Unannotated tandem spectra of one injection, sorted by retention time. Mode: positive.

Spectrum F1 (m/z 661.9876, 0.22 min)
{90.977, 100} / {388.838, 121} / {415.979, 114} / {434.882, 131} / {441.878, 100} / {459.918, 100} / {500.892, 100} / {516.824, 104} / {517.826, 142} / {549.785, 107} / {550.811, 97} / {553.362, 121} / {596.700, 104} / {599.792, 107} / {603.819, 121} / {621.942, 131} / {622.030, 999} / {659.977, 560}

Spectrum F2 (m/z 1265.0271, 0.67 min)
{254.950, 49} / {456.523, 35} / {640.821, 33} / {644.011, 999} / {645.007, 184} / {646.022, 108} / {797.206, 30} / {862.529, 39} / {891.618, 42} / {917.569, 39} / {919.753, 26} / {1107.746, 23} / {1118.561, 23} / {1123.678, 33} / {1145.547, 37} / {1172.807, 27}

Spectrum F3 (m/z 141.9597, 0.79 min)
{83.020, 999} / {84.959, 323} / {90.947, 152} / {95.090, 55} / {95.973, 55} / {102.974, 133} / {108.960, 48} / {113.963, 239} / {114.067, 73} / {116.962, 39} / {117.965, 55} / {118.946, 61} / {118.959, 65} / {123.964, 50} / {126.936, 82} / {131.975, 58} / {139.027, 63} / {141.958, 94}

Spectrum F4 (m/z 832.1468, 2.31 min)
{158.961, 110} / {172.994, 97} / {211.131, 702} / {212.094, 85} / {212.140, 61} / {216.926, 69} / {226.959, 138} / {278.891, 69} / {486.828, 136} / {546.824, 59} / {552.783, 77} / {583.862, 79} / {613.688, 79} / {644.008, 999} / {644.677, 64} / {718.197, 85} / {738.187, 87} / {788.049, 67}

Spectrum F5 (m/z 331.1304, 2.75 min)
{83.019, 18} / {113.070, 22} / {150.095, 45} / {152.092, 16} / {163.085, 16} / {164.013, 17} / {168.100, 22} / {176.949, 16} / {182.064, 74} / {214.101, 18} / {272.149, 28} / {273.139, 16} / {274.159, 24} / {283.130, 82} / {298.131, 25} / {315.106, 17} / {316.108, 68} / {331.131, 999}

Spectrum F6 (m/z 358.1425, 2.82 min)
{142.018, 75} / {152.090, 80} / {180.037, 82} / {198.980, 85} / {255.132, 92} / {284.137, 40} / {285.144, 291} / {286.144, 82} / {300.169, 329} / {301.168, 102} / {304.177, 55} / {358.142, 999}

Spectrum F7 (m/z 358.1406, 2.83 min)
{152.092, 53} / {163.089, 69} / {227.137, 39} / {238.006, 51} / {242.121, 58} / {242.869, 36} / {271.162, 60} / {283.127, 45} / {285.143, 522} / {297.058, 69} / {299.157, 167} / {300.165, 378} / {301.165, 62} / {302.968, 58} / {316.894, 56} / {330.000, 73} / {331.126, 73} / {358.140, 999}

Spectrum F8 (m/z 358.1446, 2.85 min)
{135.083, 64} / {149.080, 55} / {150.109, 67} / {152.085, 165} / {238.850, 54} / {247.010, 67} / {269.121, 54} / {271.153, 54} / {272.169, 50} / {283.125, 107} / {284.135, 65} / {285.140, 144} / {297.940, 55} / {299.160, 299} / {300.161, 242} / {301.179, 121} / {312.662, 47} / {358.142, 999}

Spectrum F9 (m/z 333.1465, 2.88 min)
{80.947, 30} / {120.078, 27} / {150.093, 80} / {151.097, 31} / {152.090, 115} / {163.008, 27} / {169.033, 38} / {169.108, 31} / {182.064, 243} / {183.067, 35} / {184.061, 28} / {197.030, 31} / {257.120, 27} / {273.158, 40} / {300.161, 38} / {318.113, 33} / {331.131, 675} / {333.147, 999}

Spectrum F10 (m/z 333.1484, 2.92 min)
{93.071, 72} / {114.068, 58} / {136.079, 85} / {150.090, 160} / {152.090, 209} / {153.095, 72} / {166.032, 52} / {168.102, 61} / {182.062, 160} / {230.138, 50} / {272.151, 65} / {283.132, 85} / {298.154, 76} / {299.152, 94} / {300.160, 94} / {331.126, 258} / {331.210, 577} / {333.149, 999}

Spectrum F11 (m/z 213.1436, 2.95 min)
{127.030, 216} / {129.049, 50} / {143.996, 180} / {145.045, 89} / {151.994, 100} / {159.976, 69} / {162.010, 89} / {170.946, 66} / {195.136, 91} / {197.122, 144} / {211.122, 55} / {213.142, 999}

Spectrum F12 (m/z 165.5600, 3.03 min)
{84.958, 999} / {102.972, 569} / {125.983, 615} / {126.065, 707} / {143.027, 707} / {155.056, 983}

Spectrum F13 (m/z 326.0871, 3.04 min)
{124.962, 33} / {129.992, 31} / {152.023, 25} / {189.022, 38} / {209.058, 27} / {217.021, 32} / {223.077, 28} / {231.089, 35} / {233.100, 34} / {244.031, 109} / {250.088, 48} / {258.915, 39} / {269.069, 30} / {284.898, 28} / {290.118, 60} / {291.118, 65} / {293.129, 25} / {326.088, 999}

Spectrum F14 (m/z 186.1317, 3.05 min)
{75.027, 200} / {89.039, 49} / {95.014, 78} / {101.985, 97} / {103.060, 100} / {127.093, 381} / {133.969, 73} / {143.095, 62} / {145.104, 386} / {146.112, 86} / {163.004, 76} / {163.116, 999} / {167.823, 59} / {181.128, 70} / {182.047, 65} / {186.132, 119}

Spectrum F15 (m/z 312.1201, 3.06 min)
{149.066, 126} / {192.929, 123} / {194.918, 103} / {194.992, 100} / {195.097, 80} / {200.103, 98} / {208.863, 74} / {218.068, 62} / {226.871, 69} / {229.058, 69} / {230.071, 74} / {241.081, 105} / {271.090, 64} / {275.134, 77} / {278.151, 82} / {295.186, 72} / {298.090, 80} / {312.120, 999}

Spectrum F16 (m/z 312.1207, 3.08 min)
{80.948, 37} / {82.930, 39} / {132.987, 36} / {192.856, 48} / {192.920, 31} / {196.106, 43} / {200.108, 36} / {230.071, 57} / {231.006, 34} / {231.035, 41} / {235.112, 34} / {255.075, 37} / {269.077, 27} / {271.097, 40} / {277.153, 76} / {286.098, 45} / {289.016, 44} / {312.121, 999}

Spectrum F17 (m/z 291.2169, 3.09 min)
{80.948, 99} / {137.007, 143} / {192.027, 107} / {224.926, 74} / {225.120, 110} / {280.062, 52} / {280.784, 55} / {280.877, 49} / {280.915, 47} / {285.090, 104} / {291.218, 999}

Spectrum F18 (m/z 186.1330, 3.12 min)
{75.027, 62} / {103.057, 161} / {117.977, 64} / {126.086, 79} / {127.094, 307} / {143.022, 69} / {144.995, 64} / {145.104, 569} / {146.105, 67} / {147.108, 94} / {151.993, 96} / {163.000, 163} / {163.077, 77} / {163.116, 999} / {164.127, 92} / {165.120, 148} / {181.128, 153} / {186.135, 101}

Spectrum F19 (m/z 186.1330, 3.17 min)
{92.861, 44} / {98.985, 39} / {99.062, 50} / {102.968, 71} / {103.058, 62} / {116.998, 67} / {117.071, 57} / {121.070, 121} / {127.094, 182} / {128.094, 42} / {144.090, 92} / {144.992, 59} / {145.104, 357} / {146.106, 54} / {163.115, 999} / {164.117, 74} / {181.128, 294} / {186.131, 227}

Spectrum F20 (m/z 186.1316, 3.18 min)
{75.026, 48} / {89.039, 101} / {114.955, 32} / {125.030, 60} / {127.096, 157} / {145.105, 470} / {161.095, 32} / {161.970, 36} / {163.116, 999} / {164.119, 195} / {165.113, 70} / {181.127, 278} / {181.949, 39} / {182.123, 39} / {186.128, 116}

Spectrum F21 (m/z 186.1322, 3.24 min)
{75.025, 219} / {77.024, 61} / {84.960, 73} / {93.032, 77} / {127.095, 213} / {129.073, 46} / {144.995, 125} / {145.104, 192} / {146.108, 127} / {149.134, 46} / {153.101, 67} / {163.115, 999} / {163.939, 61} / {164.119, 297} / {169.127, 119} / {181.125, 278} / {186.131, 274}

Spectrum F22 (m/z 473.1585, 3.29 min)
{152.094, 53} / {231.090, 98} / {234.914, 80} / {245.103, 72} / {262.090, 55} / {286.130, 98} / {290.273, 100} / {300.163, 114} / {312.127, 59} / {325.087, 65} / {327.157, 127} / {344.952, 51} / {356.148, 65} / {397.096, 53} / {440.059, 67} / {455.139, 135} / {471.227, 67} / {473.158, 999}

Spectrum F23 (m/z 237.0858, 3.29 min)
{90.975, 84} / {98.987, 64} / {151.084, 112} / {152.053, 70} / {164.075, 106} / {167.076, 442} / {177.027, 95} / {181.056, 95} / {192.043, 98} / {193.080, 104} / {194.067, 73} / {206.096, 92} / {207.071, 999} / {213.075, 84} / {214.084, 73} / {226.916, 62} / {228.079, 280} / {229.081, 81}

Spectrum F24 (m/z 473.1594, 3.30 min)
{133.068, 71} / {232.044, 97} / {255.119, 73} / {292.099, 78} / {300.170, 128} / {301.165, 170} / {302.170, 123} / {321.080, 73} / {327.161, 107} / {353.210, 73} / {365.169, 73} / {381.168, 73} / {389.461, 95} / {395.179, 78} / {407.142, 78} / {437.174, 114} / {457.143, 90} / {473.161, 999}

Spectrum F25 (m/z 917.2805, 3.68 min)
{296.225, 116} / {296.258, 999} / {296.310, 49} / {297.262, 176} / {299.106, 49} / {349.969, 38} / {468.683, 54} / {472.951, 62} / {502.979, 38} / {611.954, 62} / {643.994, 52} / {645.035, 38} / {645.304, 38} / {688.587, 43} / {709.601, 40} / {716.898, 40} / {752.699, 36} / {841.260, 42}

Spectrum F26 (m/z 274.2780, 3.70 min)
{80.947, 16} / {120.969, 14} / {140.923, 16} / {147.002, 14} / {168.177, 26} / {175.088, 17} / {211.207, 15} / {212.236, 19} / {215.146, 12} / {228.954, 10} / {253.806, 10} / {256.265, 123} / {274.276, 999}

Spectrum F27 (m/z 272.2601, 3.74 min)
{100.081, 122} / {101.028, 74} / {132.927, 89} / {137.003, 76} / {199.055, 117} / {211.090, 92} / {230.247, 92} / {250.935, 79} / {254.250, 999} / {255.249, 140} / {256.261, 135} / {270.162, 58} / {272.261, 691}

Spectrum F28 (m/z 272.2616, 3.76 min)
{118.089, 127} / {134.998, 93} / {168.946, 115} / {213.114, 96} / {253.168, 56} / {254.249, 546} / {255.252, 177} / {272.258, 999}

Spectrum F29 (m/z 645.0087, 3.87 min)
{256.075, 337} / {316.098, 350} / {319.828, 312} / {348.885, 300} / {372.945, 625} / {453.916, 362} / {464.763, 337} / {466.432, 287} / {506.812, 287} / {518.834, 400} / {522.736, 400} / {538.581, 337} / {594.699, 300} / {601.921, 325} / {604.026, 337} / {606.151, 300} / {642.353, 600} / {645.016, 999}

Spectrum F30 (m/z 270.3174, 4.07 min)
{118.994, 52} / {158.185, 91} / {186.225, 75} / {220.885, 70} / {224.940, 75} / {230.138, 129} / {254.243, 75} / {266.909, 44} / {270.318, 999}

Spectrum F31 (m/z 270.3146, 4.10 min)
{82.941, 79} / {186.224, 166} / {270.318, 999}

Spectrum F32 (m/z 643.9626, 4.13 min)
{313.134, 583} / {335.095, 458} / {347.165, 999} / {370.878, 520} / {382.791, 583} / {385.947, 915} / {388.813, 603} / {428.724, 583} / {501.908, 479} / {513.069, 375} / {526.684, 354} / {533.870, 500} / {538.818, 500} / {553.976, 770} / {641.309, 500} / {641.598, 562}

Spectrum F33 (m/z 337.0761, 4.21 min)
{80.949, 79} / {137.063, 103} / {202.886, 49} / {224.937, 63} / {258.882, 61} / {275.120, 67} / {277.087, 83} / {295.846, 40} / {337.078, 999}

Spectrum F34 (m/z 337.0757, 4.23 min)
{82.944, 117} / {202.892, 85} / {214.939, 57} / {227.001, 49} / {248.963, 87} / {264.037, 85} / {283.185, 65} / {288.125, 115} / {295.064, 93} / {335.303, 79} / {337.074, 999}

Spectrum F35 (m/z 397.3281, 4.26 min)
{268.899, 76} / {276.928, 96} / {278.914, 122} / {296.304, 84} / {335.215, 108} / {348.248, 55} / {350.247, 58} / {350.342, 47} / {353.217, 50} / {354.292, 105} / {357.168, 122} / {361.237, 87} / {371.177, 82} / {377.197, 76} / {379.313, 999} / {380.319, 166} / {381.309, 84} / {397.333, 192}

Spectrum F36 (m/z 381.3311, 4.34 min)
{80.945, 94} / {140.072, 118} / {213.000, 79} / {216.896, 71} / {259.848, 82} / {289.804, 62} / {296.917, 103} / {298.842, 103} / {323.133, 47} / {347.260, 132} / {348.001, 132} / {348.733, 129} / {357.050, 62} / {366.285, 88} / {367.404, 103} / {379.824, 50} / {381.333, 999}

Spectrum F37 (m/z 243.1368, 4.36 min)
{108.045, 79} / {184.889, 84} / {221.150, 107} / {230.995, 51} / {243.136, 999}

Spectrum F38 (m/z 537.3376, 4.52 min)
{80.948, 54} / {100.991, 161} / {216.928, 81} / {286.069, 98} / {406.781, 57} / {421.232, 114} / {428.528, 131} / {431.136, 98} / {434.689, 84} / {473.305, 71} / {477.351, 77} / {479.164, 91} / {497.017, 87} / {521.387, 94} / {534.902, 91} / {535.434, 114} / {537.340, 999}

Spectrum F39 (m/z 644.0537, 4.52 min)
{118.997, 853} / {137.010, 560} / {216.925, 560} / {296.983, 682} / {378.754, 390} / {444.129, 414} / {488.880, 950} / {514.745, 706} / {523.092, 439} / {548.190, 560} / {563.001, 706} / {579.506, 780} / {590.081, 804} / {597.148, 804} / {602.612, 999} / {641.111, 682}

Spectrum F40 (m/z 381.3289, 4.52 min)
{133.100, 55} / {137.091, 28} / {143.093, 80} / {169.944, 45} / {186.919, 78} / {194.932, 68} / {291.205, 37} / {295.192, 43} / {297.913, 61} / {341.011, 116} / {370.878, 36} / {381.332, 999}

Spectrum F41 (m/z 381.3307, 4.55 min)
{77.004, 33} / {80.939, 35} / {82.943, 60} / {115.964, 71} / {148.068, 43} / {321.160, 43} / {338.881, 33} / {358.828, 28} / {365.305, 46} / {373.232, 39} / {378.269, 54} / {381.329, 999}

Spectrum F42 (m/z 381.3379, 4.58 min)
{157.095, 942} / {207.124, 856} / {226.927, 799} / {261.127, 970} / {262.864, 970} / {277.163, 999} / {323.207, 456} / {339.955, 656} / {364.329, 742}

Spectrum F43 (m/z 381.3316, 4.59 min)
{175.106, 62} / {208.863, 57} / {235.146, 64} / {308.229, 47} / {319.228, 55} / {322.251, 47} / {338.117, 123} / {363.322, 147} / {364.318, 74} / {381.332, 999}

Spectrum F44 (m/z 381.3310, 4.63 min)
{134.963, 30} / {155.051, 59} / {163.116, 56} / {194.996, 53} / {363.324, 120} / {379.180, 41} / {379.350, 46} / {381.329, 999}

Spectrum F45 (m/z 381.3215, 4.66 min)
{80.948, 543} / {101.071, 738} / {111.036, 630} / {115.057, 999} / {145.043, 826} / {210.969, 738} / {222.263, 456} / {236.889, 413} / {242.944, 738} / {280.861, 869} / {291.116, 587} / {341.926, 521} / {378.271, 521}

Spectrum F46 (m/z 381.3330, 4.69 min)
{146.042, 55} / {199.930, 40} / {209.110, 45} / {210.819, 49} / {217.035, 56} / {233.105, 64} / {235.833, 30} / {266.960, 49} / {298.976, 64} / {325.097, 56} / {340.232, 40} / {340.875, 34} / {357.227, 75} / {363.321, 156} / {379.164, 62} / {381.333, 999}

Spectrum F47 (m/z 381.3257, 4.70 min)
{82.943, 999} / {145.049, 459} / {206.896, 719} / {252.902, 719} / {254.125, 519} / {268.098, 419} / {296.904, 500} / {298.854, 539} / {306.212, 699} / {312.849, 519} / {321.248, 500} / {341.875, 759} / {350.789, 919} / {363.322, 559} / {374.869, 599} / {376.452, 659} / {379.160, 419}

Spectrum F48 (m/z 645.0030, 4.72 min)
{232.985, 212} / {236.919, 152} / {306.262, 232} / {306.872, 205} / {321.882, 132} / {327.294, 152} / {335.128, 152} / {374.821, 232} / {374.860, 205} / {390.790, 132} / {412.810, 185} / {438.992, 146} / {475.749, 212} / {524.892, 198} / {566.604, 318} / {575.762, 172} / {628.469, 146} / {645.011, 999}

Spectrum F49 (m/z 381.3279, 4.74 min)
{82.945, 28} / {123.115, 31} / {127.032, 55} / {131.090, 49} / {136.941, 28} / {195.011, 33} / {198.060, 42} / {227.126, 59} / {233.165, 45} / {263.918, 41} / {275.013, 30} / {278.850, 40} / {321.833, 41} / {345.152, 40} / {350.284, 35} / {359.340, 29} / {365.296, 33} / {381.333, 999}

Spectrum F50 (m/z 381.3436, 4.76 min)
{188.935, 366} / {234.967, 450} / {291.143, 450} / {330.885, 309} / {337.093, 267} / {339.227, 253} / {363.326, 999} / {365.273, 549} / {379.188, 281}

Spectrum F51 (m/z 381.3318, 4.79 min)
{83.019, 26} / {115.110, 38} / {145.045, 35} / {206.897, 37} / {207.104, 32} / {242.936, 52} / {254.031, 30} / {266.853, 31} / {308.889, 39} / {325.009, 36} / {327.273, 32} / {342.934, 23} / {343.227, 27} / {357.908, 17} / {365.284, 37} / {381.331, 999}

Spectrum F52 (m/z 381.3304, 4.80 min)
{111.034, 111} / {164.115, 49} / {169.033, 53} / {196.869, 45} / {212.907, 66} / {241.155, 43} / {245.007, 66} / {282.867, 70} / {295.150, 45} / {315.218, 51} / {317.246, 88} / {327.073, 57} / {339.890, 39} / {343.208, 55} / {365.301, 98} / {381.332, 999}

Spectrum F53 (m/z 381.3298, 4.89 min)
{111.120, 72} / {170.082, 33} / {209.225, 60} / {258.838, 21} / {259.934, 29} / {266.851, 27} / {292.951, 37} / {295.157, 23} / {303.934, 29} / {340.186, 54} / {343.221, 34} / {363.326, 60} / {364.322, 17} / {365.325, 30} / {381.329, 999}

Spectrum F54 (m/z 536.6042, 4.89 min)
{80.947, 585} / {102.132, 641} / {144.990, 565} / {155.988, 678} / {189.966, 773} / {190.852, 716} / {223.059, 509} / {302.950, 546} / {317.206, 622} / {319.308, 697} / {347.201, 546} / {359.753, 301} / {417.373, 660} / {436.243, 415} / {449.831, 546} / {477.269, 716} / {534.610, 999}

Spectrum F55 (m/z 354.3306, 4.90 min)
{77.005, 192} / {105.037, 139} / {111.061, 225} / {111.117, 176} / {113.079, 180} / {117.072, 222} / {129.071, 218} / {143.088, 146} / {155.123, 154} / {167.132, 109} / {183.149, 113} / {271.246, 124} / {295.271, 105} / {313.241, 154} / {315.063, 131} / {331.309, 999} / {332.306, 413} / {349.330, 180}

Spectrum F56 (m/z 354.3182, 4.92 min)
{75.022, 59} / {85.047, 57} / {89.039, 93} / {95.015, 124} / {99.063, 106} / {117.074, 104} / {135.089, 73} / {146.101, 57} / {160.154, 72} / {174.132, 68} / {267.121, 55} / {295.284, 142} / {313.292, 328} / {314.292, 106} / {331.303, 999} / {332.305, 238} / {349.316, 155} / {354.322, 289}

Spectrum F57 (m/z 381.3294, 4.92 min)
{80.947, 49} / {151.072, 69} / {165.084, 65} / {254.888, 47} / {325.775, 40} / {337.938, 49} / {347.285, 71} / {360.307, 47} / {363.298, 59} / {363.324, 77} / {368.953, 49} / {379.062, 59} / {379.330, 73} / {381.331, 999}

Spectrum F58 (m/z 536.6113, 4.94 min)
{208.125, 83} / {208.894, 135} / {281.001, 109} / {283.286, 77} / {303.160, 75} / {325.984, 98} / {379.008, 103} / {398.876, 103} / {402.267, 100} / {414.894, 86} / {415.030, 92} / {459.258, 141} / {467.277, 98} / {482.498, 161} / {485.164, 80} / {520.502, 89} / {534.470, 72} / {536.614, 999}

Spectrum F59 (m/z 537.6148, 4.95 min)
{128.950, 163} / {256.266, 258} / {281.287, 236} / {291.192, 140} / {295.819, 140} / {420.746, 107} / {468.868, 135} / {474.353, 208} / {476.984, 129} / {479.674, 208} / {482.273, 129} / {532.471, 101} / {534.398, 152} / {534.560, 101} / {537.616, 999}

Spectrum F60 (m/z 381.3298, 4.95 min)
{80.947, 90} / {114.056, 49} / {127.036, 54} / {145.046, 34} / {190.952, 34} / {193.086, 33} / {206.892, 46} / {294.146, 30} / {324.325, 30} / {331.996, 31} / {341.217, 39} / {355.225, 39} / {363.312, 44} / {365.334, 27} / {366.174, 26} / {381.330, 999}

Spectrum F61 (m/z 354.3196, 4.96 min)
{77.005, 99} / {85.101, 105} / {95.014, 256} / {99.063, 180} / {102.036, 171} / {111.103, 128} / {117.072, 116} / {129.077, 148} / {157.106, 99} / {253.290, 142} / {295.291, 134} / {313.305, 401} / {314.307, 96} / {315.303, 212} / {331.304, 999} / {332.316, 203} / {333.305, 203} / {354.315, 407}

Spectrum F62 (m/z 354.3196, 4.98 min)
{77.003, 189} / {88.026, 98} / {97.028, 101} / {108.054, 158} / {111.115, 117} / {115.061, 98} / {131.087, 148} / {145.100, 110} / {147.085, 290} / {166.096, 88} / {173.125, 110} / {286.832, 101} / {313.293, 419} / {330.301, 123} / {331.300, 999} / {332.307, 227} / {349.321, 135} / {354.323, 766}

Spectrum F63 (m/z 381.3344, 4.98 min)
{82.942, 28} / {146.041, 26} / {196.870, 29} / {238.077, 35} / {319.253, 30} / {327.084, 18} / {340.148, 30} / {347.288, 19} / {361.298, 27} / {363.326, 115} / {365.294, 24} / {366.291, 33} / {381.331, 999}

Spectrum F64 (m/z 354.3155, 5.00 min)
{77.006, 203} / {89.043, 70} / {93.037, 99} / {95.016, 74} / {99.061, 116} / {113.077, 89} / {132.092, 74} / {145.108, 72} / {151.145, 85} / {285.175, 77} / {295.292, 118} / {296.295, 74} / {313.162, 77} / {313.291, 364} / {331.305, 999} / {332.307, 234} / {352.191, 112} / {354.319, 358}

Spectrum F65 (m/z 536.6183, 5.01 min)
{123.942, 68} / {135.039, 92} / {196.861, 64} / {280.260, 66} / {282.280, 50} / {304.825, 44} / {328.116, 66} / {339.157, 57} / {344.906, 70} / {345.238, 72} / {355.033, 35} / {367.262, 57} / {374.766, 59} / {406.807, 59} / {533.483, 81} / {534.598, 59} / {534.878, 61} / {536.612, 999}

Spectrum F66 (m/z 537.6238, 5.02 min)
{218.913, 95} / {225.906, 62} / {226.954, 102} / {257.077, 76} / {312.847, 69} / {320.966, 43} / {398.908, 83} / {445.959, 67} / {447.200, 98} / {491.122, 55} / {498.016, 57} / {518.891, 52} / {534.591, 105} / {535.472, 45} / {535.611, 112} / {537.617, 999}

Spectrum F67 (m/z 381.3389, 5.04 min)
{80.949, 277} / {127.032, 458} / {128.033, 333} / {145.044, 666} / {186.090, 347} / {206.888, 610} / {221.152, 430} / {286.849, 333} / {297.834, 444} / {324.121, 444} / {334.989, 264} / {346.170, 264} / {363.311, 999} / {365.296, 957}

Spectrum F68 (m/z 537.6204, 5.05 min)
{77.010, 209} / {256.302, 124} / {281.254, 130} / {307.834, 226} / {308.752, 124} / {311.289, 164} / {320.019, 96} / {324.785, 271} / {333.113, 209} / {412.853, 96} / {438.667, 135} / {505.111, 186} / {523.431, 96} / {535.663, 198} / {537.623, 999}

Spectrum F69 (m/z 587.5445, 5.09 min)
{80.949, 888} / {211.097, 999} / {270.864, 462} / {283.255, 462} / {284.087, 500} / {304.827, 333} / {333.790, 574} / {334.967, 777} / {383.682, 315} / {383.788, 333} / {394.440, 315} / {435.848, 444} / {453.206, 703} / {461.330, 536} / {500.103, 740} / {525.731, 315} / {585.305, 610} / {585.393, 592}

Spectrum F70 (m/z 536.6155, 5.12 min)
{132.982, 35} / {158.965, 31} / {177.050, 45} / {192.096, 40} / {212.068, 65} / {231.103, 47} / {279.008, 41} / {291.874, 31} / {328.760, 40} / {334.919, 34} / {348.062, 34} / {355.252, 40} / {508.102, 36} / {533.375, 40} / {533.609, 43} / {534.436, 34} / {534.599, 118} / {536.612, 999}

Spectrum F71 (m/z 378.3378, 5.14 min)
{127.033, 179} / {145.042, 185} / {154.086, 106} / {201.965, 112} / {217.075, 245} / {311.153, 218} / {317.205, 232} / {322.240, 205} / {323.829, 152} / {345.232, 245} / {359.285, 232} / {363.314, 291} / {378.335, 999}

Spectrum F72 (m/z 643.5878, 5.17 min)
{82.943, 390} / {191.104, 463} / {269.109, 451} / {312.183, 439} / {318.919, 366} / {352.883, 390} / {374.303, 341} / {391.307, 999} / {392.315, 695} / {402.265, 402} / {408.312, 622} / {415.024, 366} / {446.826, 353} / {448.286, 378} / {477.817, 500} / {547.146, 366} / {572.795, 500} / {640.241, 536}

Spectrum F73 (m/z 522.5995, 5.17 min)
{80.947, 97} / {82.938, 91} / {212.081, 67} / {237.004, 43} / {260.819, 70} / {298.347, 126} / {299.353, 67} / {314.831, 105} / {353.276, 99} / {388.091, 64} / {402.951, 75} / {445.175, 62} / {496.848, 89} / {507.418, 48} / {508.421, 121} / {518.664, 99} / {519.622, 70} / {522.593, 999}

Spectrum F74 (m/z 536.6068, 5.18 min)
{82.945, 27} / {156.966, 27} / {284.322, 37} / {353.271, 15} / {371.008, 19} / {384.882, 35} / {385.189, 24} / {457.349, 22} / {475.260, 22} / {479.199, 20} / {491.947, 33} / {497.034, 18} / {519.280, 18} / {534.473, 32} / {534.589, 25} / {536.613, 999}

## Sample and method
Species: Homo sapiens
Mass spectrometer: maXis
Run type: standard
Data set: DrugMetabolism
